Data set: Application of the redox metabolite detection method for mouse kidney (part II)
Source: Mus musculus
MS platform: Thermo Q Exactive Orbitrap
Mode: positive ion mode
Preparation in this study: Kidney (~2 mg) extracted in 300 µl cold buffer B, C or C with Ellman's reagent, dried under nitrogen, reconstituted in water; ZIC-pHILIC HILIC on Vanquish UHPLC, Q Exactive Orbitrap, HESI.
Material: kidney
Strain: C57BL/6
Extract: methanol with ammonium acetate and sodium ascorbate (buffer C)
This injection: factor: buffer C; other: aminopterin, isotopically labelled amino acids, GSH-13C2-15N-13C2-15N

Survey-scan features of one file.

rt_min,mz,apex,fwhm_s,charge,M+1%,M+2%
5.23,296.017,4.9e5,41,-,-,-
5.23,97.991,1.4e5,37,-,-,-
5.23,256.060,1.1e5,24,-,-,-
5.23,98.984,1.0e5,41,-,-,-
5.23,105.954,8.2e4,16,-,-,-
5.23,488.358,7.1e4,52,-,-,-
5.25,137.041,1.0e6,13,-,-,-
5.25,124.087,6.2e5,22,-,-,-
5.25,137.087,3.5e5,15,-,-,-
5.25,388.092,2.0e5,21,-,-,-
5.25,349.000,2.0e5,38,-,-,-
5.25,172.152,1.5e5,29,-,-,-
5.25,284.098,1.2e5,24,-,-,-
5.25,121.966,1.0e5,107,-,-,-
5.25,154.072,8.7e4,13,-,-,-
5.25,294.076,7.7e4,27,-,-,-
5.25,569.045,7.5e4,12,-,-,-
5.25,115.964,7.3e4,21,-,-,-
5.25,169.122,7.1e4,25,-,-,-
5.28,137.050,8.6e5,22,-,-,-
5.28,137.002,4.5e5,10,-,-,-
5.28,197.078,1.2e5,12,-,-,-
5.28,286.084,9.9e4,21,-,-,-
5.28,417.040,9.6e4,12,-,-,-
5.28,538.163,9.5e4,124,-,-,-
5.28,135.080,9.2e4,30,-,-,-
5.28,294.227,9.0e4,32,-,-,-
5.30,328.175,1.1e5,38,-,-,-
5.30,350.995,1.1e5,35,-,-,-
5.30,849.771,9.1e4,15,-,-,-
5.30,198.112,8.2e4,62,-,-,-
5.32,311.040,1.1e6,21,1,14,8
5.32,181.010,2.5e5,19,-,-,-
5.32,296.063,2.2e5,21,-,-,-
5.32,364.136,1.5e5,24,-,-,-
5.32,432.056,1.5e5,19,-,-,-
5.32,303.071,1.1e5,29,-,-,-
5.32,183.078,7.8e4,21,-,-,-
5.35,169.097,2.4e5,21,-,-,-
5.35,228.097,1.8e5,25,-,-,-
5.35,143.154,1.5e5,56,-,-,-
5.35,245.186,1.1e5,26,-,-,-
5.35,196.983,1.1e5,12,-,-,-
5.35,397.159,8.4e4,12,-,-,-
5.35,215.158,8.3e4,25,-,-,-
5.35,265.140,8.3e4,10,-,-,-
5.35,399.346,7.2e4,27,-,-,-
5.37,200.128,3.6e5,24,-,-,-
5.37,178.086,2.9e5,21,-,-,-
5.37,160.025,2.7e5,25,-,-,-
5.37,244.111,2.1e5,21,-,-,-
5.37,112.051,2.0e5,19,-,-,-
5.37,449.366,8.6e4,21,-,-,-
5.37,203.183,8.5e4,86,-,-,-
5.37,173.165,8.1e4,56,-,-,-
5.37,257.100,7.8e4,13,-,-,-
5.37,394.352,7.6e4,10,-,-,-
5.40,410.074,8.7e5,34,1,17,-
5.40,129.102,2.2e5,16,-,-,-
5.40,320.206,2.1e5,25,-,-,-
5.40,175.999,1.5e5,21,-,-,-
5.40,156.077,8.3e4,15,-,-,-
5.40,532.384,7.2e4,43,-,-,-
5.40,139.123,6.9e4,24,-,-,-
5.42,117.139,1.1e5,21,-,-,-
5.42,159.019,7.5e4,19,-,-,-
5.42,460.269,7.4e4,18,-,-,-
5.42,166.097,7.4e4,18,-,-,-
5.45,269.110,1.8e5,25,-,-,-
5.45,159.021,1.3e5,15,-,-,-
5.45,262.178,8.9e4,13,-,-,-
5.45,261.242,7.2e4,9,-,-,-
5.47,256.097,3.4e5,22,-,-,-
5.47,306.061,3.4e5,19,-,-,-
5.47,144.096,2.9e5,10,-,-,-
5.47,457.080,1.6e5,13,-,-,-
5.47,132.096,1.4e5,22,-,-,-
5.50,146.109,1.3e5,21,-,-,-
5.50,144.110,1.3e5,16,-,-,-
5.50,275.157,1.2e5,12,-,-,-
5.50,310.130,1.1e5,19,-,-,-
5.50,476.100,1.0e5,13,-,-,-
5.50,353.107,9.0e4,12,-,-,-
5.52,144.108,3.2e5,13,-,-,-
5.52,287.196,2.4e5,13,-,-,-
5.52,411.147,2.4e5,13,-,-,-
5.52,332.147,1.3e5,12,-,-,-
5.52,293.065,9.9e4,15,-,-,-
5.52,665.289,9.0e4,25,-,-,-
5.55,132.107,1.7e5,13,-,-,-
5.55,370.233,1.4e5,18,-,-,-
5.55,209.092,1.1e5,22,-,-,-
5.55,120.102,7.7e4,13,-,-,-
5.55,72.081,7.5e4,37,-,-,-
5.57,145.099,2.3e5,19,-,-,-
5.57,202.155,1.9e5,16,-,-,-
5.57,127.039,1.5e5,27,-,-,-
5.57,255.118,7.6e4,12,-,-,-
5.60,298.114,6.8e5,21,1,13,-
5.60,320.045,1.8e5,18,-,-,-
5.60,281.085,1.6e5,12,-,-,-
5.60,233.042,1.4e5,16,-,-,-
5.60,247.042,1.3e5,16,-,-,-
5.60,326.181,1.0e5,13,-,-,-
5.60,472.287,1.0e5,18,-,-,-
5.60,555.171,9.8e4,10,-,-,-
5.60,133.099,9.1e4,13,-,-,-
5.60,463.146,8.3e4,43,-,-,-
5.62,419.133,9.9e5,12,1,22,-
5.62,321.042,9.8e5,15,1,9,-
5.62,442.209,6.2e5,16,1,20,-
5.62,414.177,5.7e5,15,-,-,-
5.62,337.015,2.8e5,12,-,-,-
5.62,418.137,2.6e5,9,-,-,-
5.62,435.107,2.4e5,13,-,-,-
5.62,441.212,2.1e5,9,-,-,-
5.62,261.121,2.0e5,19,-,-,-
5.62,528.246,2.0e5,15,-,-,-
5.62,413.181,1.8e5,12,-,-,-
5.62,244.129,1.3e5,25,-,-,-
5.62,523.107,1.1e5,12,-,-,-
5.62,251.100,1.0e5,12,-,-,-
5.62,89.060,8.0e4,34,-,-,-
5.62,331.057,7.4e4,16,-,-,-
5.62,347.217,7.2e4,7,-,-,-
5.64,427.108,8.0e5,22,-,-,-
5.64,229.118,4.5e5,24,-,-,-
5.64,316.086,4.5e5,18,-,-,-
5.64,85.028,3.6e5,9,-,-,-
5.64,226.118,3.2e5,24,-,-,-
5.64,200.032,2.3e5,22,-,-,-
5.64,558.220,2.3e5,10,-,-,-
5.64,163.060,1.6e5,18,-,-,-
5.64,399.019,1.1e5,16,-,-,-
5.64,338.161,9.3e4,16,-,-,-
5.64,189.087,8.7e4,40,-,-,-
5.67,219.170,1.1e6,13,1,11,-
5.67,121.028,2.6e5,43,-,-,-
5.67,195.086,1.6e5,21,-,-,-
5.67,250.051,1.5e5,24,-,-,-
5.69,344.118,3.8e5,15,-,-,-
5.69,259.103,3.3e5,21,-,-,-
5.69,443.082,2.3e5,10,-,-,-
5.69,343.121,1.2e5,15,-,-,-
5.69,589.122,1.1e5,9,-,-,-
5.69,86.060,7.7e4,7,-,-,-
5.72,162.064,2.5e5,12,-,-,-
5.72,196.060,2.3e5,40,-,-,-
5.74,162.069,1.0e6,12,-,-,-
5.74,85.028,6.2e5,6,-,-,-
5.74,205.120,4.7e5,6,-,-,-
5.74,222.014,1.4e5,10,-,-,-
5.74,489.397,1.3e5,15,-,-,-
5.77,204.108,7.3e5,13,-,-,-
5.77,131.053,5.9e5,12,-,-,-
5.77,151.144,3.6e5,15,-,-,-
5.77,164.071,8.2e4,10,-,-,-
5.79,205.117,2.8e5,22,-,-,-
5.79,184.064,2.8e5,10,-,-,-
5.79,194.084,2.4e5,18,-,-,-
5.79,542.116,1.9e5,16,-,-,-
5.79,204.098,1.7e5,7,-,-,-
5.82,144.065,7.4e5,18,-,-,-
5.82,206.040,5.9e5,22,-,-,-
5.82,173.092,2.8e5,31,-,-,-
5.82,351.095,2.8e5,19,-,-,-
5.82,152.071,2.6e5,19,-,-,-
5.82,171.100,1.9e5,12,-,-,-
5.84,186.112,1.1e6,18,-,-,-
5.84,270.084,6.3e5,25,-,-,-
5.84,137.050,5.2e5,16,-,-,-
5.84,233.113,4.4e5,12,-,-,-
5.84,284.099,1.8e5,15,-,-,-
5.84,75.031,1.4e5,13,-,-,-
5.84,103.955,1.1e5,13,-,-,-
5.87,163.073,8.5e5,25,-,-,-
5.87,374.063,1.9e5,13,-,-,-
5.87,434.334,1.5e5,13,-,-,-
5.89,162.067,5.4e5,21,-,-,-
5.89,310.059,4.1e5,26,-,-,-
5.89,102.091,3.3e5,16,-,-,-
5.89,357.188,3.3e5,24,-,-,-
5.89,505.079,3.2e5,21,-,-,-
5.89,373.062,2.8e5,16,-,-,-
5.89,199.169,2.1e5,21,-,-,-
5.91,130.086,1.0e6,19,-,-,-
5.91,204.136,8.4e5,13,-,-,-
5.91,146.053,4.4e5,24,-,-,-
5.91,204.105,4.2e5,16,-,-,-
5.91,292.066,3.3e5,26,-,-,-
5.91,380.131,2.0e5,10,-,-,-
5.94,112.050,4.6e5,21,-,-,-
5.94,100.112,4.1e5,28,-,-,-
5.94,149.023,4.0e5,182,-,-,-
5.94,452.138,3.6e5,18,-,-,-
5.94,474.121,2.9e5,15,-,-,-
5.94,372.151,2.1e5,16,-,-,-
5.96,137.041,5.4e5,19,-,-,-
5.96,232.129,3.1e5,24,-,-,-
5.96,138.052,2.8e5,12,-,-,-
5.96,204.095,2.0e5,15,-,-,-
5.99,342.177,6.6e5,18,-,-,-
5.99,137.040,6.4e5,22,-,-,-
5.99,303.191,5.5e5,15,-,-,-
5.99,159.117,4.6e5,171,-,-,-
5.99,408.187,3.2e5,16,-,-,-
5.99,106.086,3.0e5,21,-,-,-
5.99,91.770,1.7e5,25,-,-,-
6.01,140.068,7.1e5,18,-,-,-
6.01,313.052,3.6e5,24,-,-,-
6.01,219.174,2.8e5,24,-,-,-
6.04,408.149,4.4e5,9,-,-,-
6.04,362.217,3.7e5,12,-,-,-
6.04,388.218,3.6e5,9,-,-,-
6.06,247.238,8.8e5,15,-,-,-
6.06,236.162,5.4e5,7,-,-,-
6.06,191.175,4.9e5,18,-,-,-
6.09,219.097,6.9e5,9,-,-,-
6.09,123.055,4.0e5,87,-,-,-
6.11,141.066,9.5e5,7,-,-,-
6.11,246.108,7.4e5,12,-,-,-
6.11,176.139,4.5e5,22,-,-,-
6.11,420.318,4.3e5,126,-,-,-
6.11,400.182,4.1e5,24,-,-,-
6.11,287.160,4.0e5,9,-,-,-
6.11,358.143,2.6e5,10,-,-,-
6.11,353.120,2.3e5,74,-,-,-
6.11,73.089,2.1e5,16,-,-,-
6.14,135.101,9.9e5,290,-,-,-
6.14,381.085,9.0e5,13,-,-,-
6.14,268.090,5.3e5,9,-,-,-
6.14,193.054,4.1e5,28,-,-,-
6.14,372.151,3.3e5,13,-,-,-
6.14,158.096,3.1e5,12,-,-,-
6.16,356.279,3.9e5,22,-,-,-
6.16,174.113,2.7e5,10,-,-,-
6.18,102.055,4.0e5,27,-,-,-
6.18,365.228,3.2e5,18,-,-,-
6.18,497.133,2.5e5,15,-,-,-
6.21,218.138,6.1e5,25,-,-,-
6.21,418.138,2.9e5,13,-,-,-
6.23,479.149,3.6e5,9,-,-,-
6.23,118.064,2.5e5,7,-,-,-
6.23,219.195,2.3e5,98,-,-,-
6.23,333.334,2.1e5,55,-,-,-
6.23,146.060,2.1e5,10,-,-,-
6.26,104.053,6.9e5,13,-,-,-
6.26,228.196,3.7e5,104,-,-,-
6.26,313.143,2.3e5,4,-,-,-
6.26,448.363,2.2e5,28,-,-,-
6.26,599.138,1.8e5,10,-,-,-
6.26,340.393,1.5e5,7,-,-,-
6.28,227.043,3.7e5,12,-,-,-
6.28,221.110,3.7e5,44,-,-,-
6.28,760.585,3.4e5,46,-,-,-
6.28,806.569,3.2e5,49,-,-,-
6.28,243.053,2.9e5,9,-,-,-
6.28,159.092,2.6e5,7,-,-,-
6.28,277.103,1.7e5,18,-,-,-
6.28,283.129,1.7e5,15,-,-,-
6.28,174.128,1.7e5,95,-,-,-
6.28,868.191,1.7e5,13,-,-,-
6.28,312.120,1.5e5,9,-,-,-
6.28,158.117,1.1e5,37,-,-,-
6.31,172.060,1.1e6,15,-,-,-
6.31,234.144,8.9e5,13,-,-,-
6.31,331.057,7.9e5,16,1,13,-
6.31,387.176,5.7e5,16,1,17,-
6.31,286.139,3.9e5,21,-,-,-
6.31,172.133,3.5e5,155,-,-,-
6.31,180.052,2.6e5,24,-,-,-
6.31,219.174,2.4e5,104,-,-,-
6.31,232.129,1.9e5,16,-,-,-
6.31,172.152,1.6e5,46,-,-,-
6.31,374.063,1.6e5,18,-,-,-
6.31,204.032,1.0e5,12,-,-,-
6.33,407.269,2.6e5,68,-,-,-
6.33,171.076,2.6e5,13,-,-,-
6.33,347.031,2.5e5,13,-,-,-
6.33,85.028,1.5e5,9,-,-,-
6.33,284.080,1.4e5,34,-,-,-
6.33,103.956,1.1e5,90,-,-,-
6.33,184.181,9.4e4,25,-,-,-
6.36,359.145,5.8e5,15,1,24,-
6.36,867.190,4.7e5,25,-,-,-
6.36,162.112,2.8e5,34,-,-,-
6.36,129.066,2.5e5,22,-,-,-
6.36,200.164,1.7e5,93,-,-,-
6.36,259.111,1.1e5,13,-,-,-
6.36,303.191,1.0e5,9,-,-,-
6.36,233.915,9.7e4,58,-,-,-
6.38,181.044,2.7e5,19,-,-,-
6.38,436.342,2.2e5,92,-,-,-
6.38,464.374,2.1e5,64,-,-,-
6.38,201.030,2.0e5,15,-,-,-
6.38,421.335,2.0e5,101,-,-,-
6.38,369.428,1.6e5,68,-,-,-
6.38,342.118,1.4e5,10,-,-,-
6.38,238.092,1.4e5,28,-,-,-
6.38,170.970,1.2e5,7,-,-,-
6.38,407.211,1.0e5,16,-,-,-
6.38,489.398,8.4e4,85,-,-,-
6.38,105.954,8.2e4,52,-,-,-
6.38,317.149,7.9e4,9,-,-,-
6.38,126.066,7.8e4,12,-,-,-
6.41,162.022,7.9e5,24,-,-,-
6.41,161.092,4.0e5,19,-,-,-
6.41,147.076,2.1e5,18,-,-,-
6.41,146.081,2.1e5,21,-,-,-
6.41,318.191,2.1e5,15,-,-,-
6.41,114.055,1.8e5,18,-,-,-
6.41,399.250,1.5e5,90,-,-,-
6.41,360.201,1.4e5,13,-,-,-
6.41,372.066,1.2e5,36,-,-,-
6.41,102.091,1.2e5,49,-,-,-
6.41,139.112,1.1e5,83,-,-,-
6.41,230.006,1.0e5,13,-,-,-
6.41,76.022,1.0e5,15,-,-,-
6.41,380.241,9.1e4,88,-,-,-
6.41,184.108,8.5e4,15,-,-,-
6.41,143.081,8.4e4,28,-,-,-
6.41,247.166,7.0e4,27,-,-,-
6.41,243.043,7.0e4,25,-,-,-
6.43,176.128,4.3e5,19,-,-,-
6.43,361.040,3.4e5,13,-,-,-
6.43,420.198,3.4e5,18,-,-,-
6.43,212.104,3.1e5,18,-,-,-
6.43,273.051,2.0e5,16,-,-,-
6.43,333.202,1.5e5,12,-,-,-
6.43,786.600,1.3e5,64,-,-,-
6.43,902.814,1.3e5,19,-,-,-
6.43,152.070,1.2e5,19,-,-,-
6.43,166.107,1.1e5,16,-,-,-
6.43,115.964,9.6e4,36,-,-,-
6.43,512.174,9.6e4,18,-,-,-
6.43,426.187,9.2e4,10,-,-,-
6.43,877.803,7.9e4,13,-,-,-
6.45,316.175,7.5e5,18,1,15,-
6.45,406.208,5.7e5,18,-,-,-
6.45,222.043,3.2e5,18,-,-,-
6.45,203.139,2.4e5,16,-,-,-
6.45,260.053,1.9e5,46,-,-,-
6.45,288.144,1.8e5,13,-,-,-
6.45,205.082,1.7e5,25,-,-,-
6.45,304.248,1.7e5,92,-,-,-
6.45,445.179,1.7e5,21,-,-,-
6.45,266.074,1.5e5,18,-,-,-
6.45,761.587,1.5e5,28,-,-,-
6.45,231.170,1.2e5,19,-,-,-
6.45,365.193,1.1e5,12,-,-,-
6.45,232.117,9.7e4,18,-,-,-
6.45,261.242,8.5e4,53,-,-,-
6.45,298.096,8.1e4,10,-,-,-
6.45,121.040,8.1e4,7,-,-,-
6.45,117.102,7.3e4,34,-,-,-
6.48,423.197,8.8e5,22,1,16,-
6.48,199.063,3.6e5,18,-,-,-
6.48,391.284,3.5e5,154,1,34,-
6.48,391.126,3.3e5,15,-,-,-
6.48,488.395,2.6e5,154,-,-,-
6.48,240.096,2.0e5,25,-,-,-
6.48,319.136,1.6e5,15,-,-,-
6.48,315.166,1.4e5,18,-,-,-
6.48,128.071,1.2e5,24,-,-,-
6.48,226.180,1.0e5,83,-,-,-
6.48,246.133,9.3e4,21,-,-,-
6.48,268.158,8.8e4,25,-,-,-
6.48,214.191,8.7e4,6,-,-,-
6.48,97.028,8.3e4,10,-,-,-
6.48,141.091,7.2e4,10,-,-,-
6.50,119.016,8.4e5,18,-,-,-
6.50,355.113,2.3e5,18,-,-,-
6.50,336.087,1.5e5,16,-,-,-
6.50,813.684,1.4e5,24,-,-,-
6.50,476.198,1.0e5,19,-,-,-
6.50,384.116,9.4e4,12,-,-,-
6.50,178.131,7.7e4,83,-,-,-
6.50,487.178,7.0e4,9,-,-,-
6.53,342.213,1.6e5,25,-,-,-
6.53,245.096,1.6e5,19,-,-,-
6.53,130.061,1.1e5,18,-,-,-
6.55,244.079,9.5e5,47,1,8,-
6.55,508.276,7.5e5,19,1,24,-
6.55,365.078,6.1e5,15,1,14,-
6.55,218.113,4.9e5,16,-,-,-
6.55,231.000,4.2e5,21,-,-,-
6.55,544.457,3.6e5,67,1,35,-
6.55,201.087,3.3e5,24,-,-,-
6.55,838.164,2.8e5,18,-,-,-
6.55,793.594,2.0e5,47,-,-,-
6.55,348.105,2.0e5,15,-,-,-
6.55,136.043,1.9e5,18,-,-,-
6.55,246.974,1.7e5,16,-,-,-
6.55,547.070,1.7e5,12,-,-,-
6.55,477.099,1.6e5,13,-,-,-
6.55,433.004,1.6e5,12,-,-,-
6.55,272.999,1.3e5,15,-,-,-
6.55,420.106,1.1e5,18,-,-,-
6.55,289.212,1.1e5,24,-,-,-
6.55,111.055,1.1e5,18,-,-,-
